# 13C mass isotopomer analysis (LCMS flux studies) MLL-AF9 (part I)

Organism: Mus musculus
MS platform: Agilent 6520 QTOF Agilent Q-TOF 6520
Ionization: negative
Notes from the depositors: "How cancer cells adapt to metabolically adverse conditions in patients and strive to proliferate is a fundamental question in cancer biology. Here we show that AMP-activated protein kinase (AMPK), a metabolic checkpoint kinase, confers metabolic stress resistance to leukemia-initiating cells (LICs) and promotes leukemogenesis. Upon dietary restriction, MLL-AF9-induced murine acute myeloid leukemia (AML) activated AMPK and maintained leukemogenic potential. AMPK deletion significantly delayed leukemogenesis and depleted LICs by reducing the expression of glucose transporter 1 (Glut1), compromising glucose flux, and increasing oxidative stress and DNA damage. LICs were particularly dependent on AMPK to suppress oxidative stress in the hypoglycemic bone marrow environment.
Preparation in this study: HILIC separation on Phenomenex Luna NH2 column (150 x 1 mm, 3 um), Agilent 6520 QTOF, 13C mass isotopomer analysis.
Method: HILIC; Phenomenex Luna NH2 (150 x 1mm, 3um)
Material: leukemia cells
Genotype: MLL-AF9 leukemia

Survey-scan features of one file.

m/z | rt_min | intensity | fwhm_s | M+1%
175.031 | 16.74 | 1.2e4 | 5 | -
157.013 | 16.74 | 6.5e3 | 8 | 7
451.304 | 16.79 | 1.1e4 | 11 | 33
579.026 | 16.84 | 2.5e4 | 9 | 18
479.300 | 16.89 | 1.2e4 | 11 | 34
437.289 | 16.92 | 7.1e3 | 17 | 36
742.067 | 16.94 | 1.2e4 | 8 | 33
172.955 | 16.96 | 1.9e4 | 9 | -
208.932 | 16.96 | 9.4e3 | 14 | -
196.975 | 17.07 | 6.1e3 | 11 | -
208.934 | 17.12 | 1.0e4 | 50 | -
286.911 | 17.14 | 6.2e3 | 47 | -
402.009 | 17.29 | 3.4e4 | 9 | -
168.989 | 17.32 | 6.5e3 | 9 | -
424.975 | 17.47 | 6.3e3 | 9 | -
402.993 | 17.49 | 1.1e5 | 10 | 16
465.284 | 17.49 | 9.6e3 | 13 | 27
426.021 | 17.56 | 4.4e5 | 9 | 16
503.998 | 17.56 | 1.6e4 | 8 | 21
430.034 | 17.56 | 9.8e3 | 10 | 17
483.979 | 17.56 | 6.9e3 | 11 | 22
448.003 | 17.57 | 2.1e4 | 10 | 18
463.977 | 17.57 | 1.8e4 | 10 | 18
853.051 | 17.57 | 1.1e4 | 7 | 29
346.055 | 17.57 | 8.0e3 | 9 | 19
462.065 | 18.12 | 3.2e4 | 10 | 23
500.021 | 18.14 | 9.3e3 | 10 | 21
230.528 | 18.16 | 6.4e3 | 11 | 23
338.987 | 18.21 | 1.6e4 | 10 | 13
340.994 | 18.21 | 6.8e3 | 10 | 11
442.015 | 18.31 | 2.0e4 | 10 | 19
247.040 | 18.44 | 6.6e3 | 226 | 16
744.084 | 18.57 | 6.9e3 | 10 | 30
481.976 | 18.64 | 1.1e4 | 10 | -
482.960 | 18.81 | 3.2e4 | 11 | 20
520.916 | 18.81 | 1.1e4 | 12 | 20
527.967 | 18.84 | 1.1e4 | 12 | 22
505.987 | 18.86 | 1.5e5 | 12 | 17
543.943 | 18.86 | 5.1e4 | 12 | 18
426.021 | 18.86 | 2.3e4 | 12 | 21
565.929 | 18.86 | 6.1e3 | 13 | 25
581.899 | 18.87 | 9.5e3 | 13 | 18
332.915 | 22.16 | 5.9e3 | 375 | -
257.924 | 22.62 | 1.3e4 | 358 | -
208.934 | 22.66 | 1.1e4 | 386 | -
330.918 | 22.92 | 1.2e4 | 379 | -
259.920 | 22.99 | 9.0e3 | 372 | -
276.931 | 23.14 | 6.0e3 | 356 | 28
258.920 | 23.19 | 4.7e4 | 369 | -
312.907 | 23.19 | 1.4e4 | 349 | -
260.919 | 23.26 | 7.0e3 | 175 | -
314.905 | 23.51 | 6.7e3 | 332 | -
260.919 | 23.69 | 6.5e3 | 165 | -
336.898 | 24.11 | 1.5e4 | 320 | -
286.911 | 26.27 | 6.2e3 | 378 | -
174.954 | 26.27 | 5.9e3 | 329 | -
232.924 | 26.30 | 2.9e4 | 364 | -
172.957 | 26.35 | 6.1e4 | 382 | -
292.891 | 26.37 | 8.8e3 | 46 | 18
136.936 | 26.39 | 1.3e4 | 292 | -
173.957 | 26.39 | 6.9e3 | 328 | -
154.947 | 26.44 | 4.5e4 | 302 | -
293.174 | 26.60 | 7.5e3 | 7 | 19
235.180 | 26.75 | 3.7e4 | 9 | -
271.154 | 26.77 | 1.6e4 | 7 | -
236.179 | 26.77 | 7.9e3 | 9 | -
211.078 | 26.87 | 7.7e4 | 12 | 16
93.034 | 26.87 | 3.9e4 | 12 | 7
59.014 | 26.87 | 2.9e4 | 11 | 3
325.033 | 26.87 | 1.8e4 | 15 | 22
289.056 | 26.87 | 1.6e4 | 16 | 26
271.100 | 26.89 | 4.9e4 | 11 | 19
227.200 | 26.89 | 6.3e3 | 8 | -
265.147 | 26.90 | 8.0e3 | 6 | -
297.152 | 26.92 | 7.1e3 | 8 | 23
399.051 | 26.95 | 2.7e4 | 12 | 28
311.167 | 26.99 | 1.4e4 | 7 | 21
255.232 | 27.04 | 2.3e4 | 10 | 21
325.183 | 27.05 | 1.1e4 | 7 | 23
285.097 | 27.10 | 1.7e5 | 9 | 22
345.117 | 27.10 | 3.7e4 | 8 | 25
321.074 | 27.10 | 2.1e4 | 18 | 25
459.018 | 27.10 | 1.1e4 | 13 | 34
339.199 | 27.12 | 7.7e3 | 8 | 26
473.070 | 27.14 | 1.2e4 | 11 | 37
519.109 | 27.24 | 2.9e5 | 17 | 35
283.263 | 27.24 | 8.4e3 | 15 | 28
805.984 | 27.27 | 7.4e3 | 4 | -
383.066 | 27.29 | 2.2e4 | 10 | 27
347.090 | 27.29 | 6.5e3 | 12 | 28
533.036 | 27.35 | 1.2e4 | 14 | 42
359.116 | 27.39 | 5.1e4 | 10 | 29
395.092 | 27.39 | 1.5e4 | 12 | 36
223.027 | 27.39 | 7.3e3 | 11 | -
547.093 | 27.39 | 6.0e3 | 13 | -
579.075 | 27.45 | 6.8e4 | 15 | 41
543.099 | 27.45 | 2.6e4 | 14 | 44
441.131 | 27.47 | 1.6e6 | 17 | 32
405.155 | 27.47 | 7.2e5 | 11 | 31
465.174 | 27.47 | 2.8e5 | 12 | 33
